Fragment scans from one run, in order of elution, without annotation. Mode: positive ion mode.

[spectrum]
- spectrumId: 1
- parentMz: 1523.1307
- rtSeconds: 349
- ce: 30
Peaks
[184.0734, 100];
[629.5496, 23];
[389.3074, 20];
[304.1960, 20];
[603.5302, 19];
[630.5493, 17];
[604.5357, 10];
[86.0962, 6];
[745.5887, 6];
[95.0855, 6];
[746.5880, 5];
[710.7664, 5];
[185.0037, 5];
[188.0702, 5];
[770.5924, 5];
[78.4329, 5];
[81.0704, 5];
[390.2693, 4];
[93.3973, 4];
[250.0740, 4];
[174.7594, 4]

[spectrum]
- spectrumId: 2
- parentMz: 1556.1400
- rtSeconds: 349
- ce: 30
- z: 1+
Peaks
[389.3049, 100];
[184.0734, 91];
[81.0698, 24];
[390.2729, 23];
[390.3116, 20];
[637.5517, 13];
[391.2798, 12];
[93.0697, 12];
[86.0961, 10];
[79.0542, 10];
[95.0854, 10];
[638.5598, 9];
[91.0543, 9];
[105.0695, 9];
[779.5639, 8];
[304.2288, 7];
[124.9996, 5];
[121.1010, 5];
[133.1012, 5];
[292.2991, 5];
[304.1878, 5];
[109.1011, 4]

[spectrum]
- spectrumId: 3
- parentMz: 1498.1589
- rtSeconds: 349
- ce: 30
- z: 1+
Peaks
[184.0733, 100];
[746.6057, 13];
[86.0966, 5]

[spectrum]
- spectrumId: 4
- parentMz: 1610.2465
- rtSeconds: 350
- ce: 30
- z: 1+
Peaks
[184.0734, 100];
[86.0964, 13];
[304.2096, 9];
[772.6184, 8]

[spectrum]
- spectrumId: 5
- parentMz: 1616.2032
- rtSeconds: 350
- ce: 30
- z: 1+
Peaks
[184.0734, 100];
[838.6338, 20];
[304.2104, 11];
[86.0965, 9]

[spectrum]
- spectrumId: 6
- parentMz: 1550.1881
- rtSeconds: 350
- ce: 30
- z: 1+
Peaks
[184.0734, 100];
[772.6240, 13];
[796.6226, 9];
[86.0964, 9];
[304.2247, 5];
[125.0000, 5]

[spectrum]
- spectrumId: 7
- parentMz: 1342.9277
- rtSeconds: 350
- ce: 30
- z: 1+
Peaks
[495.2664, 100];
[663.4528, 88];
[551.3282, 69];
[607.3904, 60];
[439.2037, 48];
[304.1921, 11];
[304.2314, 8];
[383.1419, 6];
[711.9289, 6];
[124.0548, 4];
[334.9988, 4]

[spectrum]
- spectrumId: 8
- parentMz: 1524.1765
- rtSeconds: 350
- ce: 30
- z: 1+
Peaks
[184.0734, 100];
[304.2061, 10];
[629.5485, 9];
[86.0961, 7];
[772.6124, 7];
[746.6107, 6];
[770.5943, 6]

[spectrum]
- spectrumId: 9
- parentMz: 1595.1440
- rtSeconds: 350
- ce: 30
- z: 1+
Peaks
[184.0736, 100];
[304.2027, 28];
[389.3060, 11];
[185.0764, 8];
[712.6091, 7];
[86.0966, 7];
[363.2920, 7];
[364.5885, 6];
[1178.8507, 6];
[132.5481, 6];
[657.5826, 6];
[427.0780, 6];
[110.5740, 5];
[137.1148, 5];
[84.0810, 5];
[91.0542, 5];
[77.0687, 5]

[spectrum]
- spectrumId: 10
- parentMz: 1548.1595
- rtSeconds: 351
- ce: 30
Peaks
[184.0734, 100];
[629.5515, 21];
[796.6172, 12];
[653.5469, 11];
[389.3060, 10];
[304.1953, 9];
[86.0965, 9];
[613.5563, 5];
[770.6005, 4];
[654.5539, 4];
[81.0697, 4];
[655.5524, 4]

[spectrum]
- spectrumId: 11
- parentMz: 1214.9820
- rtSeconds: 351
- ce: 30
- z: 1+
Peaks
[264.2686, 100];
[534.5260, 28];
[282.2791, 15];
[252.2688, 8];
[516.5107, 6]

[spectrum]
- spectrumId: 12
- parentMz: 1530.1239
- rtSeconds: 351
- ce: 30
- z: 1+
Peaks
[184.0735, 100];
[389.3052, 54];
[304.1943, 16];
[390.2749, 11];
[95.0854, 10];
[304.2343, 10];
[593.8336, 7];
[93.0697, 6];
[81.0700, 5];
[119.0863, 5];
[319.9903, 5];
[86.0964, 5];
[686.8215, 5];
[95.7579, 5]

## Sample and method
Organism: Homo sapiens
Acquired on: Thermo Q Exactive HF hybrid Orbitrap
Material: iPSC-derived cardiomyocytes
Mass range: highmz
Method: reversed phase C18, positive mode
Genotype: HADHA mutant
Time: 12 days
Treatment: fatty acid supplementation
Dataset: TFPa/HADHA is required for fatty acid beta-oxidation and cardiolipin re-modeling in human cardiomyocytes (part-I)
